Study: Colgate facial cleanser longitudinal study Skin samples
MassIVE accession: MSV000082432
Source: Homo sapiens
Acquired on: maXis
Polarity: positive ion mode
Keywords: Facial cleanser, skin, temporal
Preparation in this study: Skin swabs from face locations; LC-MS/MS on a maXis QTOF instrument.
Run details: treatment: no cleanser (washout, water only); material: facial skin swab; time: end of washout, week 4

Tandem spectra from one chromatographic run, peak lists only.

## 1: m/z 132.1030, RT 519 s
86.0619 22.4, 86.0970 33.0, 121.9549 6.9, 123.9658 25.1, 132.1060 100.0

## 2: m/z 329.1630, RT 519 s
95.0499 37.5, 123.1091 25.5, 145.0176 24.5, 154.1113 24.5, 165.1133 29.0, 183.0645 33.0, 201.1609 27.0, 207.1186 30.0, 235.1237 25.0, 247.1975 21.5, 255.1202 100.0, 310.2137 21.0, 327.1631 35.5, 327.1904 22.0

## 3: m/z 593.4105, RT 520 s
101.0667 2.7, 117.0486 3.9, 117.0933 3.7, 175.1318 2.8, 249.1461 2.8, 310.3080 6.0, 337.2432 5.7, 359.2345 3.2, 481.2083 3.3, 481.2799 7.3, 535.4506 3.0, 591.3863 3.9, 591.4509 3.7, 593.4142 100.0

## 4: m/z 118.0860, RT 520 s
118.0858 100.0, 118.1164 16.5, 118.2215 4.2

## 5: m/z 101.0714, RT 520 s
100.0802 33.3, 100.0999 14.3, 100.1113 15.1, 100.9502 12.0, 100.9881 13.8, 101.0707 100.0, 101.0996 4.2

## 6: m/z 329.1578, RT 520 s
113.0570 12.5, 119.0847 11.8, 182.0924 13.5, 239.0804 13.7, 245.0547 17.2, 245.1519 13.0, 253.1864 15.2, 255.8228 15.0, 291.2388 16.2, 295.1605 10.5, 311.1878 13.0, 327.1200 14.0, 327.1743 13.0, 329.1603 100.0

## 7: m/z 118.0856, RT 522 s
96.3429 5.2, 98.9470 19.1, 118.0842 100.0

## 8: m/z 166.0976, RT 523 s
122.0486 14.2, 125.0759 10.2, 131.0950 9.6, 149.0830 15.7, 166.0945 100.0

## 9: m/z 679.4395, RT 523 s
117.0912 34.6, 118.0859 21.9, 223.1024 21.9, 233.1788 32.7, 256.1641 22.2, 275.1761 23.1, 337.1586 22.8, 353.1192 23.1, 365.1448 20.4, 427.2657 21.9, 519.4180 19.8, 676.4854 24.1, 677.4257 32.4, 677.5186 100.0

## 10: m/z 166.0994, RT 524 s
125.0695 100.0, 148.0402 87.9, 148.0846 98.2

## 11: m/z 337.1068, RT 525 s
97.0978 4.1, 111.1077 4.7, 120.0898 4.2, 135.0883 5.5, 226.2288 3.2, 319.3061 4.3, 319.3410 4.9, 321.0894 3.8, 321.2593 3.7, 321.3075 4.9, 324.3272 3.3, 335.1737 13.5, 335.2181 12.6, 337.1040 100.0

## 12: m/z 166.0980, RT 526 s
117.9659 5.4, 166.0940 100.0

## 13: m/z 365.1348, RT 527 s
132.1055 11.4, 149.0179 7.5, 158.1400 6.7, 165.0531 6.7, 177.0814 8.8, 207.2012 8.4, 232.1381 7.3, 247.1237 7.4, 252.9892 7.5, 282.1014 6.8, 331.3294 11.1, 349.3178 9.2, 363.1832 8.4, 365.1331 100.0

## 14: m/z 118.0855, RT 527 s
117.9546 6.6, 118.0863 100.0, 118.1251 25.4

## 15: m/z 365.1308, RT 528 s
137.0487 24.2, 177.1416 22.5, 183.1045 21.6, 188.1361 29.7, 194.0329 35.6, 226.1725 27.5, 251.0996 20.8, 253.1467 39.0, 263.1265 22.5, 322.1425 22.0, 323.1670 30.5, 363.1571 100.0, 363.2177 20.8, 363.3318 27.1

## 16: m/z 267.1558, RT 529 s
91.0446 56.8, 95.0889 100.0, 169.0382 57.9, 170.0424 55.8, 181.0931 62.1, 182.1102 48.4, 195.0908 40.0, 223.8556 26.3, 225.0919 27.4, 249.1338 53.7, 265.1071 53.7

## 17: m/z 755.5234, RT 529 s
181.0594 5.3, 233.1807 6.4, 245.1067 5.4, 273.2537 6.3, 309.2570 8.1, 309.2801 5.4, 335.2204 5.3, 337.1161 5.3, 429.2469 8.9, 445.1797 5.4, 502.2557 6.0, 566.4039 5.4, 753.5939 6.3, 755.5195 100.0

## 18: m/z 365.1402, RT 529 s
97.0611 63.0, 177.1584 54.0, 181.0851 72.0, 194.1690 93.0, 203.1266 54.0, 237.1005 59.0, 277.1401 70.0, 284.2951 84.0, 291.1564 53.0, 307.1208 53.0, 309.1565 50.0, 363.1700 74.0, 363.2202 67.0, 363.2405 100.0

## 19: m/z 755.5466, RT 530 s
179.1364 80.8, 201.1648 90.0, 279.1267 100.0, 282.1888 63.7, 307.2722 75.8, 365.1299 86.9, 381.1763 62.6, 443.3372 65.7, 485.2764 62.6, 593.4245 61.6, 693.4416 67.7, 711.6329 60.6, 717.5778 61.6, 753.4777 86.9

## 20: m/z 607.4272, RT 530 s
97.0664 57.8, 132.0988 68.8, 149.1020 61.0, 173.1485 66.9, 181.1232 49.4, 197.0665 47.4, 214.1499 59.7, 314.2230 46.8, 317.1243 46.1, 317.2320 48.1, 476.2835 44.8, 604.4070 44.8, 605.4013 75.9, 605.4350 100.0

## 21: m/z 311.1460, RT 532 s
113.0627 90.4, 135.1120 40.4, 137.0578 47.1, 158.1215 50.0, 177.1630 100.0, 181.0937 75.8, 195.1669 57.4, 247.2414 53.0, 251.0912 61.8, 253.1073 39.7, 265.2263 47.1, 266.2554 90.4, 271.2731 58.9, 309.1652 57.4

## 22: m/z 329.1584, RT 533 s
98.9904 67.0, 153.0929 92.2, 171.0141 48.5, 171.0709 67.0, 174.9937 88.3, 181.0907 63.1, 189.1402 81.5, 201.1316 47.6, 209.0931 66.0, 248.2491 51.4, 270.2836 69.9, 272.2573 100.0, 295.2342 60.2, 311.3084 50.5

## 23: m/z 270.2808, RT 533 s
129.0869 22.9, 155.0572 24.0, 197.0847 15.6, 219.2216 22.1, 225.1214 30.9, 270.2816 100.0

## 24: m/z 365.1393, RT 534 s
97.0706 59.8, 115.0790 74.4, 149.0201 63.4, 163.0773 56.1, 182.0531 67.1, 193.1578 84.2, 239.1798 47.6, 303.1174 63.4, 307.1289 51.2, 335.3171 68.3, 346.2700 95.1, 349.3494 71.9, 363.2388 100.0, 363.2801 95.1

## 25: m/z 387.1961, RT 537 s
113.0500 18.2, 125.0741 23.4, 171.1078 12.3, 180.1189 15.6, 243.1994 12.6, 247.0905 19.7, 253.0659 12.3, 325.2328 18.6, 349.2144 9.3, 385.1186 16.0, 385.1769 35.7, 385.2240 7.8, 385.2690 25.3, 387.1978 100.0

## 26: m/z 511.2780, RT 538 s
99.0811 19.9, 121.0542 19.5, 123.1127 22.8, 142.9383 100.0, 144.9295 17.6, 166.0953 19.7, 224.1634 18.8, 225.1986 18.3, 250.2464 25.0, 262.2504 26.4, 291.2686 18.0, 467.2075 18.0, 490.4505 22.6, 492.4748 19.5

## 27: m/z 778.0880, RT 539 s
139.0765 7.7, 175.1327 10.7, 245.9353 8.7, 297.9313 11.8, 317.9363 8.9, 381.2493 7.8, 429.9446 21.4, 449.9612 15.1, 521.9540 11.8, 561.9653 9.0, 693.9869 100.0, 694.9951 17.2, 736.0365 41.5, 778.0886 33.4

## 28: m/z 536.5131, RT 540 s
95.0885 37.5, 96.0872 31.7, 111.0723 31.3, 117.0882 30.4, 133.0928 31.3, 233.1709 33.3, 233.1846 29.2, 251.1626 38.8, 273.1631 30.8, 280.2609 100.0, 282.2787 51.7, 296.2686 30.0, 298.2751 47.1, 355.0709 42.9

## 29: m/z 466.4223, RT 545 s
117.0845 4.7, 124.0859 5.1, 141.0505 5.2, 153.0874 4.2, 180.0714 3.7, 226.2126 100.0, 227.2144 17.0, 228.0364 3.9, 237.2210 4.4, 244.2243 71.1, 245.2284 11.1, 246.0945 3.9, 329.3126 3.9, 431.2830 4.7

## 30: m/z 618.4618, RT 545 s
101.0965 9.9, 115.0734 19.3, 115.1099 65.3, 117.0901 93.9, 173.1174 9.4, 173.1524 86.3, 175.1310 100.0, 176.1292 10.1, 231.1936 17.8, 233.1733 37.9, 413.9742 12.9, 477.9886 10.4, 540.0035 19.9, 558.0217 9.5
